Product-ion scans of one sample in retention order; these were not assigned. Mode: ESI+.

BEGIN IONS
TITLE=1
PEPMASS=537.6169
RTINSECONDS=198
214.9594 13
263.9421 13
268.0550 14
268.9933 18
312.8766 17
394.7793 14
471.2887 17
472.0408 23
473.1503 16
473.8294 14
475.1490 35
475.5276 13
475.9479 21
478.0834 16
483.2921 13
484.0699 14
488.0026 16
489.2492 26
490.0281 25
491.0815 19
491.8639 17
493.0515 13
495.0602 19
498.1186 23
499.9442 26
501.0078 15
502.0319 20
504.1595 16
507.1657 14
517.1106 18
518.0780 56
519.1114 92
519.7460 15
520.0978 100
520.9636 15
521.1823 34
END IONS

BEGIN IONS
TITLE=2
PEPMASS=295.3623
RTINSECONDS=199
134.9589 6
161.0256 16
193.9244 6
195.0608 8
207.0253 12
214.0228 7
214.9355 16
217.9691 9
221.0291 7
231.0535 22
232.9477 7
233.9868 7
235.9195 10
246.0784 7
247.1727 6
247.9827 13
249.0801 11
250.0744 10
250.8502 19
251.9634 8
254.0747 10
257.0225 6
258.0668 6
259.0372 14
262.1216 13
264.0779 11
265.0759 11
266.0691 11
266.9862 8
270.8657 6
276.0977 100
277.0461 60
277.1788 11
278.0347 28
278.9282 12
285.1165 11
END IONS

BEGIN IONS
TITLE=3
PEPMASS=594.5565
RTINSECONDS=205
276.0547 3
277.0419 2
294.0587 5
295.0513 2
324.0494 2
342.0885 5
343.0807 1
384.0613 1
510.2414 3
511.1491 3
512.2504 1
516.1737 6
517.2419 3
518.1988 4
526.1790 1
527.2504 5
528.1737 100
529.1544 32
530.1736 8
536.2329 1
541.1652 2
542.2316 1
546.1943 6
547.2152 2
548.1974 1
557.2125 2
558.1776 22
559.1531 12
560.2064 4
562.2089 2
563.1472 1
564.1945 43
565.1863 14
566.1813 5
576.1406 2
577.0862 3
END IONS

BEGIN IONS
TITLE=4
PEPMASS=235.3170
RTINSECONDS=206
105.1089 3
107.1306 2
109.1135 11
111.1394 1
117.0626 2
119.0786 6
121.1153 6
123.1455 6
131.0200 2
135.1558 6
137.1183 1
139.0520 1
143.0617 6
145.1154 4
147.1300 19
149.0910 4
157.1004 10
159.0829 23
161.1064 18
163.1062 3
165.0773 1
171.0851 5
173.1410 5
175.1081 8
177.1363 6
179.0869 3
187.1436 3
189.1198 17
191.0929 3
193.1407 2
199.1543 27
205.1440 4
207.0598 3
207.2505 1
215.0688 6
217.1246 100
END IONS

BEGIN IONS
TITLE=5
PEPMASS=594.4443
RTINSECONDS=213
307.1123 8
309.0881 7
310.1239 4
311.1207 7
323.9745 5
342.0899 5
361.0679 4
401.9137 5
490.0727 4
516.2024 11
517.2150 4
527.2402 4
528.1600 100
529.1826 20
530.1487 4
531.0616 8
534.0369 6
537.0760 5
538.0973 5
542.2755 5
546.1179 10
547.1342 13
547.9988 5
557.0756 8
557.9547 10
558.2129 17
558.9186 5
559.1622 17
560.0140 5
564.1766 46
565.1625 17
566.2217 13
575.1151 22
576.1475 28
577.0488 10
578.0450 9
END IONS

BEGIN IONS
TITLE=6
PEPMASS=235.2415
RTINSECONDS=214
108.9644 9
116.9976 3
119.0987 5
123.1404 11
131.1413 6
133.1045 12
135.1022 9
137.1190 5
139.1158 4
145.0806 13
147.1091 17
151.0283 6
157.0249 13
161.0383 19
161.2074 4
162.9648 5
171.1043 4
173.1420 16
175.0834 28
177.0542 26
187.1061 24
188.0367 4
189.0268 47
190.0966 3
191.1254 5
193.1317 3
197.0436 3
199.1572 31
205.0324 25
206.0175 3
207.1394 21
209.0845 3
213.1156 3
215.0883 48
216.0633 12
217.1004 100
END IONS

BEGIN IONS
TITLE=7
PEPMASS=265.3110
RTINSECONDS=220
109.1250 6
133.0491 10
135.0851 6
137.1214 6
147.1222 9
157.1069 16
162.9901 8
164.9779 8
171.0276 5
175.0603 7
177.1085 10
182.9620 7
187.1856 18
188.8221 11
193.0958 14
199.1436 8
201.1064 19
203.0414 6
205.1136 6
211.1007 6
217.0601 9
219.0994 35
220.0749 8
223.1270 6
227.1149 23
229.0165 21
229.9697 7
233.1015 13
235.0152 10
235.2496 5
235.9801 8
237.0902 6
241.9594 6
245.0748 38
246.0700 32
247.0599 100
END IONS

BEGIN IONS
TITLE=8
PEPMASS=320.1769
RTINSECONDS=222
121.1569 1
131.0822 1
136.0627 100
137.0632 6
149.0375 1
156.9515 1
203.0574 1
229.0571 1
231.0571 2
232.0034 1
247.0101 1
249.0664 2
258.0435 2
259.0455 3
265.0432 1
272.0853 3
273.0350 2
274.1057 2
274.9602 2
276.1169 2
283.0828 4
289.0220 1
300.1158 10
301.1616 10
302.1219 67
303.0986 7
END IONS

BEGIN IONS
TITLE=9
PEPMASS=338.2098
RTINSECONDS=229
136.0908 22
137.1069 1
227.0730 1
247.0458 1
291.0368 2
300.1724 1
301.1010 1
302.1516 7
303.1201 1
318.2151 2
319.1268 7
320.1254 100
321.1318 17
END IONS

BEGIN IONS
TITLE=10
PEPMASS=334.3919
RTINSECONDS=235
183.0745 2
201.1624 3
202.9225 2
205.1154 2
209.1708 2
214.1181 3
215.0749 3
216.2158 2
226.1269 16
227.0184 4
228.1211 9
229.0134 3
230.0792 7
231.1022 2
232.1158 2
240.1624 2
241.2229 2
242.0870 3
244.0615 8
245.1344 6
246.1387 22
247.1641 5
253.2439 2
261.0648 2
269.1468 2
271.1501 2
280.2870 6
287.1058 3
289.0509 2
297.0061 2
298.1171 10
299.1140 5
305.0629 3
315.1160 11
316.1561 100
317.1470 25
END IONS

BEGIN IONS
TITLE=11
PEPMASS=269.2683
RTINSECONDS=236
105.1174 7
107.1325 7
111.0465 6
119.0516 7
133.1493 9
135.0500 5
145.1043 9
147.1011 50
159.1280 7
161.0442 9
171.1373 5
173.1577 9
175.1621 37
176.0439 6
181.1624 8
184.9859 5
187.1089 37
189.0764 7
193.0579 30
197.0130 5
203.1107 23
205.0142 12
205.1865 9
207.1222 6
215.0457 14
221.1010 77
222.1565 17
223.0403 11
225.0868 7
231.1059 23
233.1053 27
237.1380 8
249.0921 100
250.0078 29
251.0545 51
251.9746 5
END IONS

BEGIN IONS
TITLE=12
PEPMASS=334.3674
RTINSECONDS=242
149.0366 3
161.0559 3
187.1578 3
199.1266 2
200.0424 4
201.2069 3
203.0832 5
213.0346 3
217.0856 6
221.0768 2
226.0702 7
227.0728 9
229.0964 10
230.2079 3
231.0197 6
236.0220 2
237.0230 4
244.0317 3
245.1007 4
247.0769 3
261.1049 3
269.1255 3
270.1414 3
271.0711 5
273.1103 7
275.0932 4
281.1328 3
285.1426 3
287.0527 4
289.2284 7
297.0853 4
298.1241 10
299.1184 21
315.1122 26
316.1725 100
317.1348 44
END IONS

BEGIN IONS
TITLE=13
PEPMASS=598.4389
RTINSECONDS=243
358.1008 29
359.1109 7
567.2480 3
568.2368 100
569.2098 30
570.1828 5
570.3301 1
END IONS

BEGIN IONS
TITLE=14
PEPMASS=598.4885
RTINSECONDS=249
309.0564 11
327.0682 26
334.1336 12
343.1788 9
345.0215 15
347.0417 18
357.0092 10
358.1493 12
373.0829 10
379.0968 13
389.1711 10
459.2257 13
468.1711 11
482.0370 9
483.0410 13
502.1184 11
521.1440 11
522.0644 12
531.0927 12
532.9235 10
539.0699 12
543.8477 10
549.2604 17
550.0890 13
550.8983 10
561.4011 12
562.1635 26
563.0367 10
565.2073 15
567.2463 64
568.2469 100
569.1399 43
579.1366 74
580.0851 70
581.1592 79
582.1102 27
END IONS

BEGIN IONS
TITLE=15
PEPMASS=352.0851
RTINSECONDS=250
173.0895 11
199.0708 9
203.1084 14
205.1361 9
227.0755 19
229.0273 10
231.1033 18
233.1455 10
235.0669 10
243.0745 12
244.0483 20
245.0695 14
246.1027 20
247.0208 11
248.1492 27
249.0708 31
250.0181 10
262.0592 10
262.9945 9
266.1011 66
287.1614 22
289.1353 8
290.1095 9
297.1583 18
304.1902 8
305.1566 14
314.1451 32
315.1024 54
316.0170 14
320.1045 61
321.0779 9
332.0797 70
333.1153 100
334.1313 64
335.0312 23
343.3708 10
END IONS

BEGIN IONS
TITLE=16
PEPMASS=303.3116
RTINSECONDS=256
147.0433 3
161.0253 2
163.0372 1
165.0834 3
173.0570 1
182.9653 2
189.0589 1
191.0766 2
193.0320 2
197.0682 2
198.9955 2
201.0376 2
205.0086 3
215.1014 13
217.0447 7
218.1077 2
225.1285 3
226.9959 1
229.0122 4
230.1101 3
231.0580 13
232.0269 1
233.0806 3
234.1154 2
239.0907 5
241.1543 1
243.0255 11
244.0029 1
247.0647 6
257.1553 11
258.1258 1
267.1268 7
273.0352 1
275.1721 4
285.1060 100
286.0922 14
END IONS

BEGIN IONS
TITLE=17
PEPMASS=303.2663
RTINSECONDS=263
161.1654 6
163.0559 3
164.9772 4
176.0263 4
186.9837 5
191.0253 4
192.9830 7
201.1182 5
205.0271 7
205.1701 4
209.0260 4
213.0717 10
215.1249 16
217.0955 8
229.1033 18
230.0715 3
231.0496 23
233.1611 7
237.0688 3
239.0823 7
241.1336 10
242.0947 6
243.0604 18
247.1037 9
257.1115 16
259.1337 5
261.0286 4
267.0895 12
270.0472 3
273.0815 9
274.0953 3
275.1901 4
283.1317 38
284.0744 15
285.0933 100
286.1266 11
END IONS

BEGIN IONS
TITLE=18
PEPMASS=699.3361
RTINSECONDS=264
343.1186 3
359.1093 13
360.1441 3
361.1364 100
362.1284 12
377.2138 2
379.1218 2
391.0963 3
406.0443 1
409.1265 2
426.0130 1
439.1360 1
447.0492 1
458.0641 1
504.7092 1
526.3970 1
565.4907 1
575.1130 2
588.5833 2
589.1376 1
593.1348 2
610.0413 2
633.2068 2
634.9889 1
640.3965 2
644.1570 1
650.9863 1
661.0845 2
662.0426 3
663.0923 2
665.8347 2
679.1766 5
680.0143 6
681.0139 4
681.9684 2
682.2829 2
END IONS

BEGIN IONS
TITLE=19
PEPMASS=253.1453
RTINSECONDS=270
105.1148 3
107.1157 3
119.1023 29
121.1622 6
133.1370 11
135.0009 3
145.0753 4
147.0955 14
149.1037 3
151.0969 3
153.0875 3
159.1871 3
161.1160 11
162.9737 7
164.0759 2
165.0876 4
173.1052 3
175.1275 8
177.0953 4
179.0752 15
187.1885 6
188.1851 4
189.1555 100
193.0677 5
197.1783 2
199.0906 3
203.0747 4
205.1862 8
206.0626 5
207.1033 4
215.0853 9
217.1306 25
221.0546 4
223.0637 2
233.0597 16
235.0788 23
END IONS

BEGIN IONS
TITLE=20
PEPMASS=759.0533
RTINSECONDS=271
289.0433 1
303.0807 4
373.1284 1
389.1237 17
390.1544 2
391.1390 100
392.1512 10
405.0358 1
END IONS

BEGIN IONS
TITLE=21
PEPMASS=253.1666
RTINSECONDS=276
105.1435 4
107.1385 5
109.1040 7
119.1004 12
121.0773 5
133.1275 11
135.1372 5
143.0176 4
147.0810 12
149.0579 8
151.0776 6
159.0882 5
161.1383 14
163.0207 6
165.1720 6
167.0468 4
173.0489 9
175.0752 13
177.1205 12
179.1161 17
187.1601 14
189.1111 70
191.1372 4
197.0650 4
199.1304 6
205.1005 22
206.1284 10
207.0871 15
211.0648 4
215.0593 17
216.1725 6
217.0972 28
221.0508 6
233.1041 53
234.1380 6
235.0877 100
END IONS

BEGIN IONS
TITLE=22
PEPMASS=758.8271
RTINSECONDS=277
373.0499 1
389.1055 32
390.1812 7
391.1438 100
392.1288 11
393.0862 4
403.1873 1
405.1515 4
406.0532 1
506.9907 1
END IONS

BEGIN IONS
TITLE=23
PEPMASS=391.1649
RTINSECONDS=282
197.8584 5
221.1347 6
273.0881 15
278.0535 5
282.9319 5
285.0425 9
289.0682 39
290.0851 11
297.1962 7
300.1305 8
301.0529 57
302.0580 6
303.0795 100
304.0372 12
305.0139 17
307.0634 13
318.2222 9
325.9649 7
327.0640 9
330.0632 5
331.1145 10
331.9028 6
332.0576 5
333.1124 7
334.0845 5
343.1278 5
345.0531 23
355.1149 27
356.0829 8
356.8669 5
363.1540 12
371.1247 36
372.0732 27
373.1441 85
374.1057 22
375.0929 10
END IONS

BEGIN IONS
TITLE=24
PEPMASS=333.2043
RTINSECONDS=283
146.9798 10
157.0553 7
161.0775 9
163.0189 7
173.0725 26
175.0612 13
185.0275 9
187.1007 8
189.0703 10
191.0577 8
197.0572 9
199.1015 20
201.0744 17
203.0454 14
209.1169 13
213.1237 18
215.0490 9
217.1310 20
227.0764 35
229.0707 27
231.0520 33
241.1283 11
243.0683 29
245.0834 26
247.0505 15
257.1704 17
259.0997 13
269.1308 33
285.1365 9
287.1431 47
297.1316 31
305.1237 12
313.0901 33
314.1706 8
315.1133 100
316.1108 10
END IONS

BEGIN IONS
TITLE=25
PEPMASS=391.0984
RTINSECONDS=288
148.9348 8
221.0470 7
259.0428 7
260.0823 6
267.1490 4
272.1375 5
285.0843 6
285.8044 5
287.0247 6
289.0941 15
291.0911 7
299.0989 6
301.0661 30
303.0773 39
304.0418 11
305.0114 12
308.0489 6
316.9751 13
319.1470 5
326.0264 9
327.1431 6
331.0917 7
336.1220 7
343.0365 6
345.0908 11
353.0839 7
354.1990 9
355.1350 16
359.0230 6
360.1642 29
361.1300 9
371.1384 40
372.0953 29
373.1292 100
374.1565 41
375.0523 6
END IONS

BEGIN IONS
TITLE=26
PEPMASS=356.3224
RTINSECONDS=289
116.0000 3
130.1637 3
133.0894 3
171.0789 3
189.1409 9
217.1396 3
231.0724 5
247.0390 3
248.9966 3
260.1672 9
261.1402 3
265.1525 6
269.1413 4
277.0844 2
278.2080 13
280.1149 3
281.1852 2
285.1525 2
286.0414 4
293.0707 3
297.0612 2
301.1658 7
303.1584 6
308.1996 3
312.0966 3
313.1206 3
318.1669 3
319.1203 8
320.0699 5
321.0975 8
327.1415 3
336.1711 10
337.1474 36
338.1492 100
339.0931 17
339.3238 3
END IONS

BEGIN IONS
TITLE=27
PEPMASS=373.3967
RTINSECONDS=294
197.0354 4
209.0686 5
211.1605 5
220.0094 4
222.0390 6
229.0467 15
235.0420 5
249.1003 5
265.0841 80
266.1313 12
268.1050 11
269.0811 4
270.0183 7
272.9411 7
273.9575 5
285.0860 29
286.1667 10
291.0527 5
297.0774 11
298.0205 6
301.0914 9
303.8901 6
312.0806 4
315.0699 79
316.1088 12
319.2192 10
326.0912 4
327.0878 9
337.1143 100
338.1382 23
339.1390 4
343.1036 5
345.1983 26
354.0604 12
355.0839 29
356.1560 5
END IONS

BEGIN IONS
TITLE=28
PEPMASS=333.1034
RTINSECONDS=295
143.0920 17
147.0971 7
173.0405 8
175.0781 11
185.0490 13
189.0985 15
193.1073 10
199.0425 22
201.0496 10
213.0473 15
215.1312 15
217.0054 9
219.0950 10
225.1105 9
227.1159 20
229.0669 11
231.0747 10
241.0374 8
243.0484 35
245.0721 17
255.0807 12
257.1402 13
269.1310 31
271.1670 11
275.0804 8
279.0782 7
285.0757 18
287.1561 21
289.0995 13
297.0951 66
298.1690 9
303.1393 8
313.1424 36
314.0729 31
315.1465 100
316.1243 12
END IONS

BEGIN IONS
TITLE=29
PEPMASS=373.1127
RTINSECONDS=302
137.1466 6
166.1466 4
204.9904 7
209.1116 6
215.0572 6
216.1154 5
226.9751 10
246.0219 7
255.1781 6
256.0952 4
257.0315 6
258.8969 5
264.9490 8
273.0746 7
283.0235 10
285.1326 26
287.1419 8
294.7097 5
296.9992 38
300.9602 7
303.0446 13
314.1056 16
315.0806 100
316.0503 17
319.1804 14
327.0652 5
335.1194 8
337.1152 15
338.0131 8
339.8976 6
343.1387 31
345.1149 27
353.0702 20
354.1031 9
355.1943 20
356.0531 10
END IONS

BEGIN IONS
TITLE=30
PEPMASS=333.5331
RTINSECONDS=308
145.1267 4
185.1012 8
189.0583 7
199.1012 8
201.0648 6
203.0569 12
213.0962 6
215.0788 14
217.1208 7
219.1145 5
225.0883 9
227.0694 21
228.0875 6
229.1097 15
231.0689 8
241.1122 7
243.0725 17
244.1105 4
245.1356 17
247.0597 10
251.1373 5
255.1054 9
257.0750 13
259.0722 5
263.0481 5
269.1415 18
275.1094 4
279.1349 8
287.1353 23
289.1062 5
297.1222 61
298.1573 9
305.0833 6
314.0749 9
315.1178 100
316.1185 14
END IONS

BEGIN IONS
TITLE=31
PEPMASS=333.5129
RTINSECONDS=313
129.0785 4
133.0569 5
147.0989 6
173.0820 14
175.0879 4
185.0617 6
189.0366 16
191.1715 4
197.0601 4
199.0854 11
201.0184 8
203.1265 11
205.0796 5
213.0123 6
215.0723 15
217.0914 10
225.0809 6
227.0936 21
229.1115 17
231.0517 10
241.1352 10
243.0663 18
245.0745 19
251.0890 5
255.0977 8
257.0496 10
263.0807 4
269.1383 15
287.1243 17
297.1133 37
297.9437 4
298.1878 7
305.1407 8
314.2295 5
315.1377 100
316.1348 13
END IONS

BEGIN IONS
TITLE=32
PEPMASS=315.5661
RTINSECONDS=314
171.0616 5
173.1148 11
181.0689 8
184.9623 8
189.0505 11
197.0446 5
199.0993 11
201.0429 17
203.1223 5
209.1093 6
213.1213 6
215.0821 14
225.0817 7
227.1047 36
228.1409 6
229.0768 27
237.0598 5
239.1608 9
241.0865 15
243.0817 31
243.9886 6
245.0912 20
247.1040 6
251.1082 14
255.0955 6
257.0697 6
269.1188 45
270.0406 7
279.1152 10
280.1070 7
286.0913 5
287.1319 26
288.0823 5
297.1268 100
298.0575 16
298.2379 6
END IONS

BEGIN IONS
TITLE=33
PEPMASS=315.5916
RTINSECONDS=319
159.0550 4
172.0572 8
173.0551 12
177.1263 5
186.9986 5
189.0349 4
197.0896 8
199.1068 10
201.1021 14
203.0952 6
205.0788 5
215.0829 8
217.0036 4
223.1360 5
225.0627 9
227.0767 26
228.0785 8
229.0800 26
240.0090 7
241.1355 15
242.0113 8
243.1116 29
243.9963 5
245.0565 13
246.9349 5
255.0868 9
259.0563 4
268.1470 5
269.1513 41
270.1742 8
279.1347 14
280.1736 5
287.1389 28
296.1319 12
297.1208 100
298.0448 26
END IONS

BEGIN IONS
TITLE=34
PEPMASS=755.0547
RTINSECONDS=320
314.9376 1
328.0798 1
343.0750 18
356.2019 1
371.1506 32
372.1054 5
373.1418 18
387.1583 15
388.1393 4
389.1329 76
390.0761 5
391.1709 1
403.1021 11
404.1946 4
405.1402 100
406.1299 19
407.0904 8
419.1917 2
423.4189 2
424.0157 2
541.9916 1
636.1779 1
653.2881 8
654.3002 4
735.1290 1
736.0932 3
737.2341 2
738.1088 1
END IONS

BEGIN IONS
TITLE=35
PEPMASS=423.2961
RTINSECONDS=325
221.1120 2
231.0857 2
253.1877 1
281.1437 2
290.1119 1
293.0398 2
311.1458 2
320.0408 1
322.0538 2
324.0922 3
325.4041 2
327.2061 1
333.0289 2
333.2176 3
347.2227 2
352.1906 1
361.2023 8
362.2621 2
371.1608 2
376.0227 2
377.0303 2
377.2294 1
378.2291 2
379.1183 2
381.0051 1
386.1354 2
387.0587 4
388.2065 2
390.1116 1
391.1142 29
392.1138 5
395.1544 1
404.1689 9
405.1588 100
406.1465 29
407.1463 4
END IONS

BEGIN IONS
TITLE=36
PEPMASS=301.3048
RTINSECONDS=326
145.1155 3
161.1179 4
173.0404 3
185.1406 4
188.9988 5
190.9549 7
193.1416 4
201.0956 3
206.0496 3
213.1357 11
215.0984 6
216.0784 8
227.0950 10
229.0955 35
230.0312 16
231.0549 100
232.0604 11
241.1756 5
243.0061 3
253.1804 5
254.0609 3
255.1362 10
257.0711 5
259.0444 27
260.0119 3
265.1491 8
269.2059 3
271.1428 10
272.1506 5
273.0981 23
274.1153 4
281.0812 17
281.9254 4
282.1266 3
283.1396 24
284.0236 6
END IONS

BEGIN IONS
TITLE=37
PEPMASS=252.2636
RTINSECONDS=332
105.1311 13
109.1299 25
119.0800 19
123.0673 30
125.1458 7
131.0137 15
133.1144 12
135.0850 14
137.1748 21
145.1054 56
146.1291 7
147.0607 34
149.0162 40
159.1294 28
160.0392 8
161.1512 11
163.1042 21
165.0776 12
173.1218 17
175.1361 13
177.0749 47
187.0695 81
188.1830 10
189.1790 38
191.1811 19
197.1946 12
205.1191 86
206.1476 12
209.0797 20
215.1207 99
216.2356 11
221.1002 7
223.0441 8
232.8286 6
233.1174 100
234.1265 18
END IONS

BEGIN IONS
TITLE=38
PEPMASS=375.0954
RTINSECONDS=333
181.0649 1
191.0816 2
208.1185 2
215.1439 2
225.0597 4
233.0932 9
245.0974 1
251.2718 1
262.1273 2
263.1500 5
273.0863 1
283.8942 1
287.1047 15
288.1680 3
290.9809 4
303.0922 1
305.1659 47
306.1560 7
315.0682 5
316.0977 2
317.0948 1
318.0019 2
319.1119 1
327.0470 2
335.1266 1
337.1401 3
338.0841 2
339.1962 2
343.1042 3
345.2003 3
346.1012 1
355.0624 14
355.1976 3
356.0646 16
357.1681 100
358.1463 19
END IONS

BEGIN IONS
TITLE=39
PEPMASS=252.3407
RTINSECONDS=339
100.0620 34
107.0662 4
110.0754 5
111.1464 6
119.1286 9
121.0964 12
123.0936 10
131.0704 5
133.1189 15
135.1312 9
137.1551 6
139.1251 12
145.0533 9
147.1276 9
149.1060 8
159.0844 12
161.1335 9
163.0491 15
173.1236 5
174.9627 4
175.1680 8
177.0713 22
187.0768 38
189.1088 22
191.0299 13
192.1688 5
197.2272 4
203.1677 4
205.1169 60
206.0054 7
208.9413 7
215.0917 26
221.1201 5
223.1665 5
232.0852 6
233.0874 100
END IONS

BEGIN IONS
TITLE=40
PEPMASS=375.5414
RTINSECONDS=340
191.1518 18
218.9975 16
225.1006 15
235.0509 60
236.1782 10
245.0977 10
249.0531 10
261.0899 21
263.1124 10
277.0490 14
283.9333 46
285.0889 26
285.8690 12
291.0905 32
297.9376 15
301.2955 10
305.1710 22
306.0585 17
307.0789 49
310.9998 12
315.1488 18
316.1428 15
319.1475 20
329.1151 18
333.1903 97
334.4049 13
337.1975 11
338.1583 12
342.0752 12
343.0730 22
352.1156 10
355.0620 31
356.0814 81
357.1497 100
358.1136 53
359.1086 19
END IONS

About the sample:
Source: Fungi
Mass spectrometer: amaZon X
Study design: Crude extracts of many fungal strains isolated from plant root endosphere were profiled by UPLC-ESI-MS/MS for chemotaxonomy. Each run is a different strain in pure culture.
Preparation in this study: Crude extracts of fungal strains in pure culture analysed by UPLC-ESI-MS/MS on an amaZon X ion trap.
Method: UPLC-ESI-MS/MS, amaZon X
Setting: root endosphere isolate
Material: crude extract of pure fungal culture
Dataset: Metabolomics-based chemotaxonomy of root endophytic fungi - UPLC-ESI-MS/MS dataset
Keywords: Endophytes, Fungi
